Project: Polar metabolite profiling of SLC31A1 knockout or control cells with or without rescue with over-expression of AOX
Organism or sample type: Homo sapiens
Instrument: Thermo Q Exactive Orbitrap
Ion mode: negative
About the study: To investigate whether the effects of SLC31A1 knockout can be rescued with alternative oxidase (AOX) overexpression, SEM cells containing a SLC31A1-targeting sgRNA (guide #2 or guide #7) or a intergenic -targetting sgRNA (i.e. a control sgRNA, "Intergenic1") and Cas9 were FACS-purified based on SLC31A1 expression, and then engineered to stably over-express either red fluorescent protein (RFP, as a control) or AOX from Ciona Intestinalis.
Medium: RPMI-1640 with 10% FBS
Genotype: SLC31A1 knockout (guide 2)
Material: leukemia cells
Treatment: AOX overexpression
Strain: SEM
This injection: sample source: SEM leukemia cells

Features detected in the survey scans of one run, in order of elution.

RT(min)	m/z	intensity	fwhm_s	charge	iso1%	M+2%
2.87	440.955	7.7e4	21	-	-	-
2.90	490.882	4.0e5	36	-	-	-
2.90	366.971	2.6e5	28	-	-	-
2.90	290.979	2.0e5	27	-	-	-
2.90	149.042	1.7e5	9	-	-	-
2.90	98.025	1.6e5	30	-	-	-
2.90	151.001	1.4e5	14	-	-	-
2.90	186.114	1.3e5	17	-	-	-
2.90	191.020	9.5e4	6	-	-	-
2.90	126.020	7.4e4	8	-	-	-
2.92	322.981	2.0e5	9	-	-	-
2.92	378.988	1.9e5	23	-	-	-
2.92	672.911	1.1e5	14	-	-	-
2.92	492.878	1.1e5	27	-	-	-
2.92	383.966	1.1e5	15	-	-	-
2.92	109.041	1.1e5	47	-	-	-
2.92	157.051	1.0e5	26	-	-	-
2.92	225.041	9.9e4	9	-	-	-
2.92	151.040	7.9e4	6	-	-	-
2.92	293.952	7.3e4	5	-	-	-
2.94	461.908	4.1e5	27	-	-	-
2.95	381.970	1.3e6	29	-	-	-
2.95	124.994	1.1e6	6	-	-	-
2.95	319.970	8.7e5	26	-	-	-
2.95	133.995	3.7e5	63	-	-	-
2.95	154.015	1.4e5	35	-	-	-
2.95	73.029	9.7e4	23	-	-	-
2.95	90.035	8.4e4	6	-	-	-
2.95	159.066	8.3e4	9	-	-	-
2.95	106.996	7.5e4	15	-	-	-
2.97	136.994	9.1e5	53	-	-	-
2.97	166.999	4.5e5	23	-	-	-
2.97	257.031	3.7e5	12	-	-	-
2.97	162.993	1.9e5	56	-	-	-
2.97	462.902	1.5e5	25	-	-	-
2.97	320.974	1.2e5	23	-	-	-
2.97	111.020	1.1e5	18	-	-	-
2.97	129.031	8.8e4	36	-	-	-
2.97	321.966	8.6e4	14	-	-	-
2.99	366.978	5.2e5	30	-	-	-
